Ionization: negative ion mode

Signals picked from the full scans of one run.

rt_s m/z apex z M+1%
88 179.046 4.8e1 - -
89 306.075 6.4e2 - -
89 272.090 2.0e2 - -
89 666.076 1.5e2 - -
89 254.079 1.1e2 - -
89 344.032 1.1e2 - -
89 307.083 9.5e1 - -
89 665.111 9.1e1 - -
89 718.022 7.9e1 - -
89 338.068 5.0e1 - -
91 815.038 7.0e1 - -
92 391.040 6.6e1 - -
92 787.034 7.8e1 - -
93 540.054 3.1e2 1 19
93 1021.142 7.1e1 1 40
94 437.046 6.1e1 - -
96 259.015 6.7e1 - -
97 436.042 5.6e2 1 17
98 362.033 6.4e1 - -
100 741.026 6.8e1 - -
100 717.057 8.7e1 1 38
101 769.977 2.1e2 - -
101 757.017 1.9e2 - -
101 739.048 9.4e1 - -
101 770.996 8.0e1 - -
101 690.014 6.5e1 - -
101 359.027 1.2e3 - -
101 360.022 1.1e3 - -
101 755.018 5.7e2 - -
101 785.029 3.2e2 - -
101 799.988 1.5e2 - -
101 526.952 1.5e2 - -
101 259.015 1.4e2 - -
101 771.009 1.1e2 - -
101 274.990 8.7e1 - -
101 1130.029 8.4e1 - -
101 358.479 7.8e1 - -
101 1159.020 5.7e1 - -
101 769.057 5.4e1 - -
101 358.595 5.1e1 - -
102 358.006 2.9e3 - -
102 361.037 1.3e2 - -
102 161.986 8.6e1 - -
102 1160.032 8.1e1 - -
102 248.852 6.0e1 - -
102 1131.018 5.1e1 - -
102 1162.036 4.7e1 - -
102 772.989 4.7e1 - -
103 747.072 7.0e1 - -
103 1190.039 5.4e1 - -
103 1159.037 4.6e1 - -
104 787.024 1.1e2 - -
104 390.038 6.1e2 1 14
104 815.037 1.0e2 - -
104 786.035 9.0e1 - -
104 830.002 5.1e1 - -
104 467.993 5.1e1 - -
104 556.963 5.0e1 1 26
105 388.027 2.8e3 - -
105 389.041 7.1e2 - -
105 815.046 1.1e2 - -
110 359.025 6.1e1 - -
112 763.214 9.9e1 1 33
113 180.066 7.3e1 - -
114 611.142 1.5e3 1 25
114 665.061 1.6e2 1 37
114 664.060 1.3e2 - -
114 649.101 7.8e1 - -
114 306.082 4.8e1 - -
115 513.145 1.9e2 1 18
116 404.070 1.5e2 - -
118 645.186 5.5e1 - -
119 515.159 1.2e2 - -
119 763.216 8.8e1 - -
119 645.197 6.7e1 - -
121 450.052 1.7e3 1 20
122 647.201 7.4e1 - -
124 685.177 1.0e2 - -
126 645.195 7.3e1 - -
127 402.054 3.7e2 1 15
128 137.010 5.0e1 - -
131 340.129 1.0e2 - -
133 303.076 6.4e1 - -
135 783.050 4.7e2 1 29
135 769.060 3.5e2 - -
135 767.078 3.1e2 - -
136 195.035 1.2e2 - -
136 771.050 7.8e1 - -
136 1178.064 7.6e1 - -
136 745.090 4.0e3 1 26
136 451.998 3.8e3 - -
136 373.022 3.6e3 - -
136 374.026 3.4e3 1 10
136 665.137 7.3e2 1 28
136 1171.061 6.8e2 - -
136 453.998 6.2e2 - -
136 130.033 5.9e2 1 8
136 453.007 5.1e2 - -
136 1118.150 4.0e2 1 45
136 274.992 3.2e2 - -
136 531.959 3.1e2 - -
136 905.008 2.1e2 1 28
136 320.962 1.0e2 - -
136 614.054 1.0e2 - -
136 533.951 6.2e1 - -
136 260.018 5.6e1 - -
136 1169.057 5.6e1 - -
136 261.013 5.6e1 - -
136 1253.026 5.0e1 - -
136 863.005 4.8e1 - -
137 372.634 2.6e3 - -
137 372.491 2.3e3 - -
137 372.329 1.2e3 - -
137 825.050 1.1e3 1 30
137 259.011 5.6e2 - -
137 373.263 3.5e2 - -
137 374.599 3.4e2 - -
137 241.003 2.5e2 - -
137 373.611 1.8e2 - -
137 1198.108 1.6e2 1 49
137 1142.115 1.4e2 1 52
137 209.990 1.3e2 - -
137 1544.112 9.0e1 1 86
137 292.088 8.9e1 - -
137 1135.174 8.7e1 - -
137 194.013 7.7e1 - -
137 1251.041 6.4e1 - -
137 1515.156 6.4e1 - -
137 1215.127 6.3e1 - -
137 1491.201 6.3e1 - -
137 470.015 6.1e1 - -
137 1144.087 6.0e1 - -
137 794.011 5.3e1 - -
138 1172.067 1.1e3 1 56
138 290.988 2.2e2 - -
138 895.977 1.1e2 1 87
138 877.961 1.1e2 - -
138 227.023 1.0e2 - -
138 1156.103 9.4e1 1 37
138 1170.075 7.2e1 - -
138 879.978 5.3e1 - -
138 1140.126 4.7e1 1 47
138 798.005 9.8e2 1 30
138 1176.068 2.2e2 1 41
138 195.033 1.5e2 - -
138 802.002 5.7e1 - -
139 1282.219 2.3e2 1 56
139 768.080 9.0e1 - -
139 770.057 8.7e1 - -
139 719.051 4.9e1 - -
139 248.848 8.4e1 - -
140 909.163 3.0e2 1 38
140 345.918 5.1e1 - -
140 536.116 1.7e2 1 28
140 470.964 1.7e2 - -
140 442.974 5.4e1 - -
143 418.085 3.7e2 - -
144 464.069 1.6e3 1 17
145 224.056 1.7e2 - -
146 179.039 8.7e1 - -
146 208.061 8.0e1 - -
146 534.100 5.3e1 - -
147 341.092 2.8e2 - -
151 309.123 5.9e1 - -
151 450.063 9.6e1 - -
152 309.067 9.3e1 - -
152 432.000 6.2e1 - -
154 438.055 2.7e2 - -
154 164.072 7.1e1 - -
155 406.037 1.7e2 - -
155 422.030 4.9e1 - -
155 406.031 1.9e2 - -
155 479.043 1.8e2 - -
155 477.028 1.5e2 1 33
155 463.048 1.4e2 1 32
160 315.068 1.1e3 - -
160 316.080 2.3e2 - -
160 413.996 1.0e2 - -
160 382.106 5.5e1 - -
161 374.058 5.0e2 1 16
161 137.010 5.2e1 - -
161 466.056 1.3e2 - -
161 322.096 1.1e2 - -
162 450.060 2.1e2 - -
166 138.057 6.5e1 - -
168 504.087 7.1e1 - -
170 404.005 1.0e2 - -
172 372.045 8.5e1 - -
172 480.085 1.5e3 1 16
172 414.094 1.6e2 - -
172 957.192 8.3e1 - -
173 577.008 2.2e2 1 26
177 432.101 2.0e2 - -
177 447.117 2.2e2 - -
178 727.194 2.4e2 1 38
178 484.976 1.6e2 - -
179 387.059 1.1e3 - -
179 388.057 8.4e2 1 19
179 795.108 6.8e1 - -
182 137.011 4.7e1 - -
183 372.044 5.6e1 - -
185 408.051 5.3e1 - -
187 420.042 1.7e3 - -
188 421.052 4.2e2 - -
188 422.047 3.9e2 1 14
188 436.042 5.3e2 1 19
189 508.100 2.4e2 - -
189 372.043 5.5e1 - -
189 509.111 5.3e1 - -
190 323.133 6.5e2 1 16
193 285.062 2.8e2 - -
193 371.103 5.8e1 - -
194 203.082 8.1e1 - -
194 137.016 7.5e1 - -
196 267.089 6.8e1 - -
197 388.077 9.1e1 - -
198 551.180 2.0e2 1 25
198 343.067 9.0e1 - -
201 549.256 8.6e1 - -
202 591.026 3.3e2 - -
202 1040.136 1.6e2 - -
202 642.994 5.5e1 - -
203 985.219 9.1e2 1 37
203 1038.135 3.3e2 - -
203 492.627 3.1e2 - -
203 491.650 6.4e1 - -
203 493.088 4.3e3 - -
203 494.098 4.0e3 1 12
203 492.773 1.2e3 - -
203 428.107 6.4e2 1 22
203 572.066 6.0e2 - -
203 574.062 1.1e2 - -
203 962.156 1.1e2 - -
203 964.147 1.0e2 - -
203 1491.203 5.9e1 - -
204 940.168 1.4e3 1 40
204 450.050 4.2e2 - -
204 993.083 2.8e2 1 48
204 860.207 2.6e2 - -
204 1441.155 1.4e2 1 121
204 290.987 1.2e2 - -
204 259.013 1.0e2 - -
204 248.851 7.7e1 - -
204 1445.153 7.3e1 - -
204 933.084 6.1e1 1 66
204 972.156 4.6e1 - -
204 448.046 3.2e3 - -
204 449.034 2.2e3 - -
204 447.690 9.7e2 - -
204 815.159 7.0e2 1 39
204 895.118 6.0e2 1 38
204 447.554 4.6e2 - -
204 948.027 3.1e2 - -
204 479.048 2.9e2 1 22
204 527.013 2.9e2 1 21
204 1024.181 1.1e2 - -
204 927.112 9.9e1 - -
204 445.041 6.7e1 - -
204 1091.048 5.8e1 - -
205 388.077 3.8e2 1 19
205 917.101 1.4e2 - -
205 919.082 1.3e2 - -
205 950.027 1.0e2 1 66
205 545.024 6.4e1 - -
206 417.106 1.1e2 - -
207 451.054 2.3e2 1 25
207 385.115 1.8e2 - -
207 545.980 1.3e2 - -
207 537.203 8.3e1 1 25
207 223.061 5.0e2 - -
210 267.089 5.1e1 - -
212 388.078 3.2e2 1 18
213 446.122 1.6e2 - -
213 624.153 4.8e1 - -
214 755.207 2.5e2 - -
214 455.097 4.9e1 - -
221 247.064 9.5e1 - -
221 521.208 9.3e1 - -
221 683.256 6.3e1 - -
222 508.099 2.6e2 - -
222 455.113 6.0e1 1 29
224 223.062 9.3e1 - -
224 501.126 5.7e1 - -
225 739.205 6.2e3 1 32
225 839.136 2.3e2 1 40
225 792.119 1.0e2 - -
225 1133.307 9.6e1 - -
225 802.204 9.0e1 - -
225 771.208 7.4e1 - -
225 775.187 6.7e1 - -
225 838.139 2.4e2 - -
226 400.074 7.9e1 - -
228 450.057 6.9e2 1 17
228 435.068 5.4e2 - -
228 436.061 5.0e2 - -
228 520.976 1.2e2 - -
228 583.199 6.8e1 - -
228 466.090 4.8e1 - -
229 423.066 9.6e2 - -
229 424.062 6.5e2 - -
229 425.060 1.1e2 - -
229 422.046 3.2e3 - -
230 862.117 6.1e1 - -
230 386.113 1.5e3 - -
230 223.058 1.2e3 - -
230 824.149 7.2e2 1 50
230 247.061 5.8e2 1 18
230 1210.278 4.4e2 1 98
230 871.162 3.7e2 1 48
230 387.123 3.5e2 1 20
230 190.026 3.3e2 - -
230 265.073 2.1e2 - -
230 325.093 1.8e2 - -
230 224.067 1.8e2 1 18
230 1213.283 1.1e2 - -
230 870.162 8.2e1 - -
230 552.189 7.6e1 - -
230 483.090 7.4e1 - -
230 367.102 5.8e1 - -
230 485.043 5.4e1 1 38
230 923.112 4.8e1 - -
231 205.045 1.3e3 - -
231 206.057 2.6e2 - -
231 164.048 1.8e2 - -
231 769.226 1.6e2 1 35
231 295.086 9.5e1 1 16
231 607.165 9.2e1 - -
231 501.085 8.3e1 - -
231 179.073 6.1e1 - -
231 400.105 4.8e1 - -
231 530.039 3.8e2 - -
231 551.179 2.8e2 - -
231 531.045 2.5e2 1 25
231 860.138 5.9e1 - -
231 756.162 4.8e1 - -
232 431.191 1.3e2 - -
232 581.196 6.2e1 1 49
233 593.152 1.7e2 - -
233 468.152 1.6e2 1 34
233 477.189 5.9e1 - -
233 233.069 9.9e1 - -
233 755.203 6.3e1 - -
234 232.074 2.0e2 - -
235 549.090 1.3e2 - -
235 433.210 1.4e2 1 27
236 478.059 1.7e3 - -
236 479.062 1.3e3 1 17
236 509.055 3.0e2 - -
236 873.167 2.7e2 - -
236 575.978 2.4e2 - -
236 493.063 2.2e2 - -
236 955.135 1.2e2 1 37
236 861.172 1.1e2 - -
236 711.112 6.1e1 - -
236 875.168 1.3e2 - -
236 511.063 7.2e1 - -
237 506.120 2.6e2 - -
237 483.063 4.8e1 - -
238 577.154 7.5e1 - -
238 439.033 5.5e1 - -
239 385.106 1.9e3 - -
239 205.049 5.0e2 1 16
239 223.061 4.3e2 - -
239 609.147 2.7e2 1 29
239 247.062 1.9e2 - -
239 549.085 1.1e2 - -
239 387.120 1.1e2 - -
239 265.073 6.5e1 - -
239 755.204 9.2e2 1 37
239 357.137 6.8e1 - -
239 164.048 6.7e1 - -
239 325.096 6.7e1 - -
239 455.082 5.2e1 - -
240 681.240 2.5e2 - -
240 519.188 2.3e2 - -
241 431.192 3.8e2 - -
241 667.189 1.1e2 - -
241 487.121 5.8e1 - -
242 433.208 4.0e2 - -
242 486.123 7.4e1 - -
242 797.328 4.7e1 - -
243 369.085 3.8e2 1 19
243 193.049 6.7e1 - -
247 755.202 1.6e2 1 43
248 533.167 7.8e1 - -
249 267.090 7.4e1 - -
249 551.182 6.5e1 - -
249 567.141 5.1e1 2 56
250 648.164 3.3e2 2 62
250 1341.344 2.7e2 1 69
250 825.247 2.5e2 1 46
250 1359.358 4.9e1 - -
250 352.107 9.9e1 - -
250 460.136 7.6e1 - -
252 209.047 6.9e1 - -
252 659.131 5.9e1 - -
253 513.209 1.0e2 1 36
253 137.012 5.2e1 - -
256 593.145 3.4e3 1 30
256 692.073 1.5e2 1 70
